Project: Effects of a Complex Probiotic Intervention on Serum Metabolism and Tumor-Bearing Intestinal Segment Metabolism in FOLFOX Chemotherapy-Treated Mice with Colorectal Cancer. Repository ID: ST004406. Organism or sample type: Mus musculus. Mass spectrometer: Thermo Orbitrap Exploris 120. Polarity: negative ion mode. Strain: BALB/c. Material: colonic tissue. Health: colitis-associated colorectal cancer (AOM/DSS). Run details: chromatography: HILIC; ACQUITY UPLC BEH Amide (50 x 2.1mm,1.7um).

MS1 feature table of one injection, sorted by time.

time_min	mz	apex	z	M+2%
3.85	402.997	1.3e5	-	-
3.85	254.963	1.2e5	-	-
3.85	312.000	9.2e4	-	-
3.86	300.084	8.3e5	-	-
3.86	226.048	7.7e5	-	-
3.86	236.004	2.8e5	-	-
3.86	322.066	2.6e5	-	-
3.86	365.030	1.9e5	1	-
3.86	404.068	1.7e5	-	-
3.86	381.007	1.7e5	-	-
3.86	189.012	1.5e5	-	-
3.86	160.061	1.1e5	-	-
3.87	217.082	4.9e5	-	-
3.87	236.998	1.4e5	-	-
3.87	258.046	1.1e5	-	-
3.89	346.054	4.8e5	1	-
3.89	328.057	2.8e5	-	-
3.89	202.026	1.4e5	-	-
3.89	463.009	1.1e5	-	-
3.89	244.007	1.0e5	-	-
3.89	447.033	9.2e4	-	-
3.90	198.017	1.1e6	-	-
3.90	219.999	4.3e5	-	-
3.90	302.001	2.3e5	-	-
3.90	353.035	1.5e5	-	-
3.90	317.975	1.5e5	-	-
3.91	308.055	6.2e5	-	-
3.91	240.870	2.8e5	-	-
3.91	238.869	1.7e5	-	-
3.91	237.870	1.5e5	-	-
3.91	234.871	1.3e5	-	-
3.92	201.025	1.1e6	-	-
3.92	233.077	7.3e5	-	-
3.92	274.103	3.7e5	-	-
3.92	299.005	2.2e5	-	-
3.92	255.059	1.5e5	-	-
3.92	272.088	1.4e5	-	-
3.92	360.988	1.3e5	-	-
3.92	162.939	1.0e5	-	-
3.93	306.075	1.1e6	-	-
3.93	280.019	7.2e5	1	-
3.93	226.995	4.6e5	-	-
3.93	202.035	2.0e5	-	-
3.93	362.022	1.7e5	-	-
3.93	343.015	1.3e5	-	-
3.93	377.997	1.2e5	-	-
3.93	364.997	1.0e5	-	-
3.94	254.014	1.2e6	1	5
3.94	353.076	1.0e6	1	-
3.94	375.058	3.1e5	-	-
3.94	219.061	3.0e5	-	-
3.94	278.000	2.2e5	-	-
3.94	295.993	2.0e5	-	-
3.94	323.027	1.6e5	-	-
3.94	203.022	1.6e5	-	-
3.94	236.952	1.4e5	-	-
3.94	133.008	1.3e5	-	-
3.94	244.022	1.1e5	-	-
3.96	320.055	1.8e5	-	-
3.96	247.989	1.3e5	-	-
3.96	441.046	9.5e4	-	-
3.96	226.011	9.5e4	-	-
3.96	560.139	9.2e4	-	-
3.97	235.953	1.2e6	-	-
3.97	343.068	6.5e5	1	-
3.97	143.991	5.7e5	-	-
3.97	313.930	3.6e5	-	-
3.97	172.957	3.2e5	-	-
3.97	154.947	2.4e5	-	-
3.97	307.114	1.9e5	-	-
3.97	359.042	1.7e5	-	-
3.97	425.071	1.5e5	-	-
3.97	274.975	1.1e5	-	-
3.97	225.049	1.1e5	-	-
3.97	406.064	9.6e4	-	-
3.98	203.067	4.8e5	-	-
3.98	262.954	3.6e5	-	-
3.98	173.965	3.1e5	-	-
3.98	101.980	1.8e5	-	-
3.99	260.088	4.3e5	-	-
3.99	188.019	4.3e5	-	-
3.99	130.014	1.4e5	-	-
3.99	174.004	1.1e5	-	-
3.99	285.922	1.1e5	-	-
4.00	419.053	5.5e5	-	-
4.00	282.947	3.9e5	-	-
4.00	537.095	1.7e5	-	-
4.00	273.961	1.2e5	-	-
4.01	232.883	9.8e5	-	-
4.01	352.831	9.4e5	-	-
4.01	200.944	8.5e5	-	-
4.01	238.890	7.0e5	-	-
4.01	270.924	6.6e5	-	-
4.01	218.904	5.2e5	-	-
4.01	354.973	5.1e5	-	-
4.01	260.872	4.5e5	-	-
4.01	181.937	4.4e5	-	-
4.01	358.839	4.4e5	-	-
4.01	178.963	4.2e5	-	-
4.01	276.846	3.8e5	-	-
4.01	563.122	3.5e5	-	-
4.01	118.942	3.4e5	-	-
4.01	218.944	3.4e5	-	-
4.01	404.042	3.2e5	-	-
4.01	324.962	3.1e5	-	-
4.01	98.964	3.0e5	-	-
4.01	374.813	3.0e5	-	-
4.01	251.979	2.7e5	-	-
4.01	254.864	2.6e5	-	-
4.01	314.945	2.3e5	-	-
4.01	178.950	1.8e5	-	-
4.01	260.953	1.3e5	-	-
4.01	342.875	1.2e5	-	-
4.01	418.022	9.9e4	-	-
4.01	220.938	9.5e4	-	-
4.01	377.985	9.2e4	-	-
4.03	313.003	5.8e5	1	18
4.03	312.854	5.0e5	-	-
4.03	158.993	4.3e5	-	-
4.03	177.003	4.0e5	-	-
4.03	309.855	3.3e5	-	-
4.03	310.853	3.1e5	-	-
4.03	306.856	3.0e5	-	-
4.03	298.921	2.8e5	-	-
4.03	208.937	2.6e5	-	-
4.03	312.985	2.3e5	-	-
4.03	330.969	2.2e5	-	-
4.03	271.938	2.0e5	-	-
4.03	311.855	2.0e5	-	-
4.03	276.930	1.7e5	-	-
4.03	308.854	1.7e5	-	-
4.03	314.856	1.6e5	-	-
4.03	154.974	1.6e5	-	-
4.03	328.885	1.5e5	-	-
4.03	353.028	1.4e5	-	-
4.03	116.982	1.4e5	-	-
4.03	288.887	1.1e5	-	-
4.03	372.070	1.1e5	-	-
4.03	138.970	9.5e4	-	-
4.03	364.949	9.2e4	-	-
4.04	236.987	9.5e5	-	-
4.04	314.964	7.3e5	1	-
4.04	337.033	6.6e5	-	-
4.04	272.882	5.1e5	-	-
4.04	224.980	4.3e5	-	-
4.04	352.044	3.6e5	-	-
4.04	257.006	3.4e5	-	-
4.04	189.051	3.1e5	-	-
4.04	274.104	2.5e5	-	-
4.04	305.044	2.4e5	-	-
4.04	235.991	2.4e5	-	-
4.04	210.910	2.3e5	-	-
4.04	196.894	2.1e5	-	-
4.04	313.968	1.8e5	-	-
4.04	390.980	1.8e5	-	-
4.04	242.936	1.7e5	-	-
4.04	312.007	1.4e5	-	-
4.04	200.980	1.4e5	-	-
4.04	230.934	1.3e5	-	-
4.04	238.900	1.2e5	-	-
4.04	211.971	1.1e5	-	-
4.04	350.881	1.1e5	-	-
4.04	301.896	1.1e5	-	-
4.04	290.954	1.0e5	-	-
4.04	273.882	1.0e5	-	-
4.04	394.054	1.0e5	-	-
4.05	195.905	2.5e5	-	-
4.05	266.939	1.6e5	-	-
4.06	153.991	3.8e5	-	-
4.06	192.988	2.4e5	-	-
4.06	188.962	1.3e5	-	-
4.07	78.959	1.1e6	-	-
4.07	296.972	1.1e5	-	-
4.07	312.946	1.0e5	-	-
4.07	187.024	9.1e4	-	-
4.09	415.061	5.1e5	-	-
4.09	85.029	4.2e5	-	-
4.09	111.008	3.9e5	-	-
4.09	428.058	2.0e5	-	-
4.09	290.098	1.8e5	-	-
4.09	418.036	1.5e5	-	-
4.09	497.065	1.4e5	-	-
4.10	168.990	7.0e5	-	-
4.10	287.016	3.1e5	-	-
4.10	274.056	2.1e5	-	-
4.10	258.985	1.7e5	-	-
4.10	274.989	1.5e5	-	-
4.10	261.001	1.3e5	-	-
4.10	246.968	9.2e4	-	-
4.11	171.006	8.9e5	1	-
4.11	317.098	7.7e5	-	-
4.11	322.043	7.6e5	1	-
4.11	301.032	2.6e5	-	-
4.11	253.009	1.5e5	-	-
4.11	334.124	1.2e5	-	-
4.11	250.993	1.0e5	-	-
4.12	136.964	7.7e5	-	-
4.12	154.975	6.2e5	-	-
4.12	319.042	3.2e5	-	-
4.13	566.122	3.2e5	1	-
